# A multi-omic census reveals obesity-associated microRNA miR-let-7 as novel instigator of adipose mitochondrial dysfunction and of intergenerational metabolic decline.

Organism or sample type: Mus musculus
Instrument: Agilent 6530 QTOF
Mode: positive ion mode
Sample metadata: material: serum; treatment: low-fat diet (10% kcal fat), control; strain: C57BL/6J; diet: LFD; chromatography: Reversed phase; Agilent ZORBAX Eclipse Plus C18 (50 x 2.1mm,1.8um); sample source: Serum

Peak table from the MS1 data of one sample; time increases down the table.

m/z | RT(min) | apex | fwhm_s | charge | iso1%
101.070 | 2.96 | 1.1e3 | 4 | - | -
186.076 | 2.96 | 9.3e2 | 11 | - | -
156.045 | 2.97 | 1.6e3 | 9 | - | -
943.990 | 2.97 | 1.0e3 | 18 | - | -
182.085 | 2.97 | 7.5e2 | 4 | - | -
128.069 | 2.97 | 7.8e2 | 2 | - | -
130.966 | 2.98 | 1.2e3 | 44 | - | -
217.153 | 2.98 | 1.2e3 | 3 | - | -
144.050 | 2.99 | 8.3e2 | 4 | - | -
154.969 | 3.00 | 1.5e3 | 19 | - | -
279.136 | 3.00 | 1.4e3 | 2 | - | -
116.976 | 3.01 | 1.4e3 | 76 | - | -
103.039 | 3.01 | 1.3e3 | 18 | - | -
959.965 | 3.01 | 8.6e2 | 13 | - | -
179.990 | 3.01 | 3.6e3 | 66 | - | -
61.039 | 3.01 | 1.0e3 | 4 | - | -
146.075 | 3.01 | 9.9e2 | 5 | - | -
199.094 | 3.01 | 9.6e2 | 4 | - | -
285.085 | 3.02 | 1.9e3 | 4 | - | -
153.043 | 3.02 | 1.3e3 | 4 | - | -
279.133 | 3.02 | 1.2e3 | 5 | - | -
285.082 | 3.02 | 1.9e3 | 5 | - | -
159.968 | 3.03 | 9.1e2 | 5 | - | -
195.995 | 3.03 | 1.5e3 | 10 | - | -
183.990 | 3.03 | 1.1e3 | 5 | - | -
181.986 | 3.03 | 1.0e3 | 7 | - | -
212.003 | 3.03 | 8.7e2 | 5 | - | -
184.987 | 3.04 | 1.0e3 | 6 | - | -
441.298 | 3.04 | 7.6e2 | 4 | - | -
82.024 | 3.04 | 7.3e2 | 4 | - | -
60.045 | 3.05 | 1.6e3 | 3 | - | -
146.071 | 3.05 | 9.3e2 | 8 | - | -
253.028 | 3.06 | 8.7e2 | 3 | - | -
127.038 | 3.06 | 7.1e2 | 7 | - | -
136.051 | 3.07 | 1.9e3 | 18 | - | -
142.053 | 3.07 | 8.5e2 | 4 | - | -
116.071 | 3.07 | 8.2e2 | 10 | - | -
72.081 | 3.08 | 7.5e2 | 4 | - | -
181.988 | 3.08 | 7.5e2 | 7 | - | -
159.002 | 3.08 | 1.4e3 | 11 | - | -
128.070 | 3.08 | 8.0e2 | 10 | - | -
186.072 | 3.09 | 9.8e2 | 3 | - | -
193.931 | 3.09 | 8.0e2 | 20 | - | -
159.968 | 3.10 | 9.0e2 | 5 | - | -
83.061 | 3.10 | 9.0e2 | 2 | - | -
207.986 | 3.11 | 1.4e3 | 35 | - | -
144.060 | 3.11 | 8.1e2 | 2 | - | -
130.009 | 3.11 | 2.8e3 | 3 | - | -
90.508 | 3.12 | 1.4e3 | 14 | - | -
97.969 | 3.12 | 3.1e3 | 81 | - | -
419.317 | 3.12 | 9.1e2 | 11 | - | -
186.078 | 3.13 | 7.9e2 | 2 | - | -
223.992 | 3.14 | 1.4e3 | 8 | - | -
149.986 | 3.14 | 9.5e2 | 18 | - | -
183.988 | 3.15 | 9.7e2 | 9 | - | -
138.964 | 3.15 | 8.9e2 | 10 | - | -
184.985 | 3.16 | 1.0e3 | 31 | - | -
100.932 | 3.17 | 7.0e2 | 4 | - | -
180.990 | 3.17 | 1.1e3 | 14 | - | -
257.969 | 3.17 | 8.9e2 | 17 | - | -
152.024 | 3.18 | 8.6e2 | 3 | - | -
124.084 | 3.18 | 1.0e3 | 2 | - | -
959.962 | 3.18 | 9.9e2 | 9 | - | -
158.962 | 3.19 | 4.0e3 | 27 | - | -
234.029 | 3.19 | 9.6e2 | 4 | - | -
145.048 | 3.19 | 2.1e3 | 26 | - | -
176.128 | 3.19 | 1.4e3 | 4 | - | -
943.989 | 3.19 | 1.3e3 | 29 | - | -
245.149 | 3.19 | 9.6e2 | 3 | - | -
177.108 | 3.19 | 8.9e2 | 3 | - | -
159.967 | 3.20 | 1.1e3 | 3 | - | -
223.993 | 3.21 | 1.5e3 | 3 | - | -
151.034 | 3.21 | 1.2e3 | 6 | - | -
160.082 | 3.21 | 9.7e2 | 2 | - | -
142.961 | 3.22 | 1.5e3 | 23 | - | -
84.960 | 3.22 | 1.3e3 | 16 | - | -
42.034 | 3.22 | 1.2e3 | 7 | - | -
61.038 | 3.22 | 1.4e3 | 12 | - | -
195.994 | 3.22 | 1.2e3 | 42 | - | -
82.023 | 3.22 | 7.3e2 | 4 | - | -
139.965 | 3.23 | 1.2e3 | 17 | - | -
152.027 | 3.23 | 8.8e2 | 7 | - | -
149.985 | 3.23 | 8.7e2 | 8 | - | -
117.056 | 3.23 | 7.3e2 | 3 | - | -
88.510 | 3.23 | 7.2e2 | 16 | - | -
160.077 | 3.24 | 1.1e3 | 4 | - | -
81.521 | 3.24 | 3.3e3 | 70 | - | -
181.988 | 3.25 | 8.2e2 | 14 | - | -
151.037 | 3.25 | 1.0e3 | 5 | - | -
102.127 | 3.25 | 8.1e2 | 8 | - | -
143.994 | 3.25 | 7.3e2 | 5 | - | -
124.087 | 3.26 | 1.6e3 | 35 | - | -
340.160 | 3.26 | 8.1e2 | 2 | - | -
127.041 | 3.26 | 7.6e2 | 7 | - | -
131.929 | 3.27 | 7.7e2 | 16 | - | -
340.155 | 3.27 | 7.5e2 | 6 | - | -
128.070 | 3.27 | 7.4e2 | 8 | - | -
655.170 | 3.28 | 2.2e3 | 4 | 1 | 30
154.967 | 3.28 | 1.5e3 | 9 | - | -
130.042 | 3.28 | 9.3e2 | 4 | - | -
203.087 | 3.28 | 8.1e2 | 2 | - | -
223.989 | 3.28 | 1.5e3 | 4 | - | -
69.034 | 3.29 | 1.2e3 | 3 | - | -
159.970 | 3.29 | 1.1e3 | 14 | - | -
72.937 | 3.29 | 8.4e2 | 15 | - | -
136.051 | 3.29 | 1.8e3 | 13 | - | -
142.963 | 3.29 | 1.0e3 | 4 | - | -
144.065 | 3.30 | 3.9e3 | 4 | - | -
159.001 | 3.30 | 1.3e3 | 3 | - | -
68.993 | 3.30 | 1.1e3 | 3 | - | -
166.048 | 3.30 | 8.2e2 | 3 | - | -
186.078 | 3.30 | 7.6e2 | 6 | - | -
100.156 | 3.30 | 7.5e2 | 10 | - | -
172.956 | 3.30 | 1.3e3 | 15 | - | -
103.038 | 3.31 | 1.0e3 | 3 | - | -
207.988 | 3.31 | 9.3e2 | 2 | - | -
83.059 | 3.31 | 7.8e2 | 3 | - | -
200.996 | 3.31 | 7.2e2 | 6 | - | -
263.076 | 3.31 | 7.2e2 | 3 | - | -
143.960 | 3.32 | 7.8e2 | 8 | - | -
142.959 | 3.33 | 1.3e3 | 7 | - | -
146.074 | 3.33 | 1.3e3 | 17 | - | -
139.965 | 3.33 | 1.1e3 | 11 | - | -
186.073 | 3.33 | 1.0e3 | 2 | - | -
152.025 | 3.33 | 8.1e2 | 5 | - | -
138.965 | 3.33 | 7.5e2 | 11 | - | -
183.987 | 3.33 | 1.0e3 | 9 | - | -
184.986 | 3.33 | 1.0e3 | 11 | - | -
124.089 | 3.33 | 7.5e2 | 2 | - | -
223.992 | 3.34 | 1.4e3 | 14 | - | -
151.036 | 3.34 | 9.9e2 | 6 | - | -
197.996 | 3.34 | 9.8e2 | 5 | - | -
959.961 | 3.34 | 7.3e2 | 13 | - | -
320.096 | 3.35 | 3.8e3 | 3 | - | -
224.127 | 3.35 | 1.8e3 | 15 | - | -
245.150 | 3.35 | 1.4e3 | 5 | - | -
192.066 | 3.35 | 1.9e3 | 3 | - | -
336.072 | 3.35 | 1.9e3 | 2 | - | -
371.192 | 3.35 | 1.3e3 | 4 | - | -
207.984 | 3.35 | 9.4e2 | 9 | - | -
433.156 | 3.35 | 8.7e2 | 2 | - | -
103.039 | 3.36 | 9.8e2 | 8 | - | -
194.119 | 3.36 | 1.8e3 | 10 | - | -
144.057 | 3.36 | 9.5e2 | 4 | - | -
100.156 | 3.36 | 7.6e2 | 2 | - | -
210.099 | 3.37 | 1.4e3 | 3 | - | -
419.313 | 3.37 | 9.7e2 | 19 | - | -
156.043 | 3.38 | 2.0e3 | 21 | - | -
154.971 | 3.38 | 1.1e3 | 3 | - | -
184.987 | 3.38 | 1.0e3 | 2 | - | -
130.046 | 3.38 | 9.1e2 | 1 | - | -
160.076 | 3.39 | 9.8e2 | 7 | - | -
136.052 | 3.39 | 1.7e3 | 1 | - | -
154.968 | 3.40 | 1.3e3 | 8 | - | -
140.962 | 3.40 | 8.7e2 | 10 | - | -
128.068 | 3.40 | 8.5e2 | 9 | - | -
184.985 | 3.41 | 7.4e2 | 5 | - | -
367.150 | 3.41 | 4.1e3 | 3 | 1 | 23
152.029 | 3.41 | 1.0e3 | 2 | - | -
102.128 | 3.41 | 9.3e2 | 6 | - | -
198.002 | 3.41 | 9.2e2 | 4 | - | -
167.013 | 3.42 | 2.0e3 | 83 | - | -
180.989 | 3.42 | 9.7e2 | 15 | - | -
332.134 | 3.43 | 8.2e2 | 3 | - | -
130.008 | 3.44 | 3.3e3 | 103 | - | -
143.995 | 3.44 | 1.0e3 | 7 | - | -
90.508 | 3.44 | 1.4e3 | 4 | - | -
140.966 | 3.44 | 7.6e2 | 5 | - | -
151.036 | 3.45 | 9.1e2 | 4 | - | -
152.024 | 3.45 | 7.1e2 | 2 | - | -
194.118 | 3.45 | 2.6e3 | 7 | - | -
110.009 | 3.45 | 1.5e3 | 4 | - | -
173.077 | 3.45 | 1.3e3 | 8 | - | -
207.987 | 3.45 | 1.0e3 | 3 | - | -
124.086 | 3.46 | 9.0e2 | 3 | - | -
142.963 | 3.46 | 8.8e2 | 4 | - | -
257.970 | 3.46 | 7.8e2 | 2 | - | -
142.054 | 3.46 | 7.8e2 | 3 | - | -
392.169 | 3.46 | 1.3e3 | 2 | - | -
100.156 | 3.46 | 1.0e3 | 2 | - | -
160.073 | 3.46 | 9.3e2 | 3 | - | -
378.133 | 3.48 | 2.6e3 | 3 | 1 | 27
186.074 | 3.48 | 7.8e2 | 4 | - | -
189.076 | 3.48 | 7.1e2 | 3 | - | -
250.039 | 3.49 | 1.5e3 | 2 | - | -
188.069 | 3.49 | 4.2e3 | 3 | - | -
266.011 | 3.49 | 3.8e3 | 3 | 1 | 17
385.084 | 3.49 | 3.0e3 | 3 | 1 | 31
210.050 | 3.49 | 2.3e3 | 4 | - | -
534.190 | 3.49 | 2.0e3 | 3 | 1 | 26
594.126 | 3.49 | 1.4e3 | 3 | - | -
79.055 | 3.49 | 1.2e3 | 3 | - | -
369.116 | 3.49 | 1.2e3 | 3 | - | -
520.203 | 3.49 | 1.2e3 | 2 | - | -
685.280 | 3.49 | 1.2e3 | 2 | - | -
148.077 | 3.49 | 1.1e3 | 3 | - | -
556.176 | 3.49 | 7.8e2 | 2 | - | -
781.185 | 3.49 | 7.5e2 | 2 | - | -
795.433 | 3.49 | 7.3e2 | 2 | - | -
550.163 | 3.50 | 2.8e3 | 2 | 1 | 39
572.142 | 3.50 | 1.8e3 | 3 | - | -
190.107 | 3.50 | 1.1e3 | 3 | - | -
320.097 | 3.50 | 7.2e2 | 2 | - | -
397.112 | 3.50 | 7.0e2 | 2 | - | -
190.105 | 3.50 | 1.6e3 | 3 | - | -
407.066 | 3.50 | 1.0e3 | 2 | - | -
204.040 | 3.50 | 1.0e3 | 2 | - | -
119.073 | 3.50 | 1.0e3 | 4 | - | -
183.986 | 3.51 | 7.8e2 | 2 | - | -
262.166 | 3.52 | 7.8e2 | 6 | - | -
143.994 | 3.54 | 7.9e2 | 3 | - | -
139.966 | 3.54 | 7.6e2 | 4 | - | -
184.983 | 3.54 | 7.1e2 | 7 | - | -
250.092 | 3.54 | 2.1e3 | 2 | - | -
224.127 | 3.54 | 1.3e3 | 3 | - | -
100.158 | 3.54 | 1.2e3 | 3 | - | -
124.088 | 3.54 | 7.9e2 | 6 | - | -
194.117 | 3.55 | 2.5e3 | 3 | - | -
305.086 | 3.55 | 1.8e3 | 4 | - | -
136.051 | 3.55 | 2.4e3 | 4 | - | -
173.077 | 3.55 | 9.1e2 | 3 | - | -
137.052 | 3.55 | 9.1e2 | 2 | - | -
924.013 | 3.56 | 1.6e3 | 88 | - | -
183.986 | 3.56 | 7.7e2 | 3 | - | -
311.072 | 3.56 | 9.1e2 | 3 | - | -
110.013 | 3.57 | 1.3e3 | 14 | - | -
155.010 | 3.57 | 1.1e3 | 3 | - | -
373.035 | 3.57 | 3.3e3 | 2 | 1 | 20
425.685 | 3.57 | 2.4e3 | 2 | 2 | 40
487.739 | 3.57 | 1.6e3 | 2 | - | -
419.191 | 3.57 | 1.1e3 | 2 | - | -
419.314 | 3.57 | 8.8e2 | 10 | - | -
866.328 | 3.57 | 8.7e2 | 2 | - | -
379.053 | 3.58 | 3.8e3 | 2 | - | -
834.396 | 3.58 | 3.5e3 | 2 | - | -
433.672 | 3.58 | 3.4e3 | 2 | 2 | 43
241.027 | 3.58 | 2.6e3 | 3 | - | -
128.069 | 3.58 | 2.4e3 | 3 | - | -
417.699 | 3.58 | 2.4e3 | 2 | 2 | 66
71.050 | 3.58 | 2.1e3 | 3 | - | -
99.044 | 3.58 | 1.6e3 | 3 | - | -
197.036 | 3.58 | 1.3e3 | 2 | - | -
190.044 | 3.58 | 1.0e3 | 2 | - | -
555.273 | 3.58 | 1.0e3 | 2 | - | -
436.090 | 3.58 | 8.8e2 | 2 | - | -
161.538 | 3.58 | 8.2e2 | 2 | - | -
681.187 | 3.58 | 7.8e2 | 1 | - | -
265.080 | 3.59 | 3.4e3 | 3 | - | -
117.055 | 3.59 | 2.2e3 | 2 | - | -
223.988 | 3.59 | 1.1e3 | 12 | - | -
393.134 | 3.59 | 1.0e3 | 3 | - | -
81.033 | 3.59 | 1.0e3 | 2 | - | -
170.983 | 3.59 | 7.8e2 | 2 | - | -
267.098 | 3.59 | 2.2e3 | 2 | 1 | 24
432.137 | 3.59 | 2.0e3 | 2 | - | -
370.160 | 3.60 | 1.5e3 | 2 | - | -
355.076 | 3.61 | 1.8e3 | 2 | - | -
310.129 | 3.61 | 1.7e3 | 5 | - | -
83.062 | 3.61 | 7.8e2 | 4 | - | -
190.107 | 3.61 | 2.9e3 | 2 | - | -
122.964 | 3.61 | 1.7e3 | 60 | - | -
172.097 | 3.62 | 4.1e3 | 2 | - | -
116.071 | 3.62 | 2.3e3 | 4 | - | -
176.092 | 3.62 | 1.4e3 | 3 | - | -
154.967 | 3.62 | 1.3e3 | 10 | - | -
207.986 | 3.62 | 8.7e2 | 6 | - | -
201.996 | 3.62 | 1.5e3 | 2 | - | -
276.004 | 3.62 | 1.4e3 | 3 | - | -
345.988 | 3.62 | 1.4e3 | 1 | - | -
194.005 | 3.62 | 9.0e2 | 3 | - | -
130.045 | 3.63 | 9.0e2 | 3 | - | -
276.182 | 3.64 | 3.0e3 | 2 | - | -
173.079 | 3.64 | 1.9e3 | 9 | - | -
310.126 | 3.65 | 1.2e3 | 2 | - | -
224.127 | 3.66 | 1.2e3 | 8 | - | -
268.115 | 3.66 | 8.5e2 | 3 | - | -
191.089 | 3.66 | 3.7e3 | 2 | - | -
262.165 | 3.66 | 2.2e3 | 2 | - | -
291.099 | 3.66 | 1.2e3 | 2 | - | -
139.964 | 3.66 | 1.1e3 | 14 | - | -
151.096 | 3.66 | 1.0e3 | 8 | - | -
324.058 | 3.66 | 8.6e2 | 2 | - | -
247.058 | 3.67 | 1.4e3 | 2 | - | -
142.962 | 3.67 | 1.2e3 | 10 | - | -
318.153 | 3.67 | 3.9e3 | 3 | - | -
156.043 | 3.67 | 1.4e3 | 7 | - | -
83.061 | 3.67 | 1.1e3 | 1 | - | -
86.096 | 3.67 | 7.9e2 | 7 | - | -
257.966 | 3.67 | 7.0e2 | 3 | - | -
365.200 | 3.68 | 1.2e3 | 2 | - | -
223.992 | 3.68 | 1.1e3 | 3 | - | -
179.125 | 3.68 | 8.9e2 | 9 | - | -
230.136 | 3.68 | 8.1e2 | 2 | - | -
407.107 | 3.68 | 2.7e3 | 3 | 1 | 22
103.043 | 3.68 | 9.9e2 | 4 | - | -
199.142 | 3.68 | 8.2e2 | 6 | - | -
393.140 | 3.69 | 1.1e3 | 1 | - | -
109.076 | 3.69 | 1.1e3 | 10 | - | -
207.989 | 3.69 | 7.8e2 | 4 | - | -
272.111 | 3.70 | 3.6e3 | 3 | - | -
244.063 | 3.70 | 1.4e3 | 2 | - | -
151.034 | 3.70 | 1.3e3 | 8 | - | -
223.081 | 3.70 | 7.5e2 | 2 | - | -
90.508 | 3.70 | 1.4e3 | 22 | - | -
90.009 | 3.70 | 1.3e3 | 10 | - | -
246.141 | 3.70 | 1.2e3 | 2 | - | -
196.122 | 3.70 | 9.1e2 | 2 | - | -
346.183 | 3.70 | 9.1e2 | 2 | - | -
182.080 | 3.71 | 1.4e3 | 2 | - | -
106.086 | 3.71 | 3.3e3 | 10 | - | -
221.093 | 3.71 | 3.3e3 | 9 | - | -
924.014 | 3.71 | 1.4e3 | 65 | - | -
382.077 | 3.71 | 1.3e3 | 3 | - | -
202.144 | 3.71 | 1.1e3 | 2 | - | -
124.087 | 3.71 | 8.8e2 | 4 | - | -
128.143 | 3.71 | 8.2e2 | 1 | - | -
436.201 | 3.73 | 1.3e3 | 2 | - | -
154.967 | 3.73 | 1.3e3 | 8 | - | -
208.133 | 3.73 | 9.6e2 | 2 | - | -
186.076 | 3.73 | 8.7e2 | 16 | - | -
159.970 | 3.73 | 8.5e2 | 3 | - | -
233.094 | 3.73 | 7.6e2 | 2 | - | -
84.961 | 3.73 | 1.1e3 | 9 | - | -
334.183 | 3.73 | 7.7e2 | 5 | - | -
180.991 | 3.73 | 7.2e2 | 10 | - | -
167.012 | 3.74 | 1.5e3 | 32 | - | -
359.194 | 3.74 | 1.3e3 | 3 | - | -
159.003 | 3.74 | 1.2e3 | 3 | - | -
183.988 | 3.74 | 1.2e3 | 7 | - | -
199.144 | 3.74 | 1.2e3 | 3 | - | -
207.986 | 3.74 | 1.0e3 | 9 | - | -
188.092 | 3.75 | 1.4e3 | 2 | - | -
172.954 | 3.75 | 9.6e2 | 5 | - | -
274.125 | 3.76 | 1.6e3 | 2 | - | -
130.047 | 3.76 | 1.1e3 | 4 | - | -
405.195 | 3.76 | 8.8e2 | 2 | - | -
149.988 | 3.76 | 8.3e2 | 12 | - | -
89.060 | 3.77 | 3.1e3 | 2 | - | -
279.076 | 3.77 | 3.0e3 | 2 | - | -
117.040 | 3.77 | 1.9e3 | 2 | - | -
177.112 | 3.77 | 1.9e3 | 2 | - | -
151.096 | 3.77 | 1.6e3 | 3 | - | -
218.268 | 3.77 | 8.7e2 | 2 | - | -
107.070 | 3.77 | 8.6e2 | 2 | - | -
234.082 | 3.77 | 1.3e3 | 3 | - | -
243.106 | 3.78 | 8.7e2 | 3 | - | -
315.065 | 3.78 | 7.7e2 | 2 | - | -
200.996 | 3.78 | 7.4e2 | 13 | - | -
447.181 | 3.78 | 2.5e3 | 1 | - | -
263.023 | 3.78 | 1.2e3 | 3 | - | -
68.994 | 3.78 | 1.0e3 | 4 | - | -
163.096 | 3.79 | 3.9e3 | 2 | - | -
484.755 | 3.79 | 2.2e3 | 2 | - | -
103.039 | 3.79 | 2.1e3 | 3 | - | -
124.029 | 3.79 | 1.8e3 | 2 | - | -
132.013 | 3.79 | 1.3e3 | 1 | - | -
849.191 | 3.79 | 1.1e3 | 1 | - | -
843.175 | 3.79 | 8.6e2 | 1 | - | -
91.505 | 3.79 | 7.4e2 | 5 | - | -
191.092 | 3.79 | 3.5e3 | 2 | - | -
279.131 | 3.79 | 2.1e3 | 2 | - | -
189.124 | 3.79 | 1.8e3 | 2 | - | -
157.082 | 3.79 | 1.1e3 | 2 | - | -
423.076 | 3.80 | 1.2e3 | 2 | - | -
110.018 | 3.80 | 1.2e3 | 3 | - | -
394.167 | 3.80 | 1.1e3 | 2 | - | -
451.132 | 3.81 | 3.6e3 | 2 | 1 | 16
417.058 | 3.81 | 2.1e3 | 3 | - | -
269.040 | 3.81 | 2.1e3 | 3 | - | -
601.302 | 3.81 | 1.8e3 | 2 | 2 | 79
124.086 | 3.81 | 7.6e2 | 6 | - | -
354.079 | 3.81 | 9.7e2 | 2 | - | -
362.178 | 3.82 | 3.4e3 | 2 | - | -
547.236 | 3.82 | 3.1e3 | 2 | 2 | 38
532.258 | 3.82 | 2.7e3 | 2 | 2 | 32
90.008 | 3.82 | 1.3e3 | 13 | - | -
355.172 | 3.82 | 1.3e3 | 2 | - | -
200.140 | 3.82 | 7.8e2 | 4 | - | -
108.961 | 3.82 | 7.4e2 | 12 | - | -
356.229 | 3.82 | 2.9e3 | 2 | - | -
539.248 | 3.82 | 1.7e3 | 2 | - | -
365.497 | 3.82 | 1.3e3 | 2 | - | -
187.092 | 3.82 | 1.1e3 | 2 | - | -
861.339 | 3.82 | 9.6e2 | 2 | 1 | 41
365.827 | 3.82 | 9.6e2 | 1 | - | -
399.103 | 3.83 | 2.0e3 | 2 | - | -
437.163 | 3.83 | 9.6e2 | 4 | - | -
98.986 | 3.83 | 9.0e2 | 6 | - | -
247.140 | 3.83 | 1.6e3 | 1 | - | -
272.170 | 3.83 | 1.4e3 | 2 | - | -
333.117 | 3.83 | 1.1e3 | 1 | - | -
419.315 | 3.84 | 7.9e2 | 7 | - | -
279.135 | 3.84 | 3.8e3 | 3 | - | -
248.096 | 3.84 | 3.0e3 | 1 | - | -
480.220 | 3.84 | 1.4e3 | 2 | - | -
195.995 | 3.84 | 1.0e3 | 7 | - | -
159.969 | 3.84 | 8.4e2 | 10 | - | -
174.954 | 3.84 | 7.3e2 | 5 | - | -
123.062 | 3.84 | 7.2e2 | 2 | - | -
405.199 | 3.85 | 2.4e3 | 2 | 1 | 36
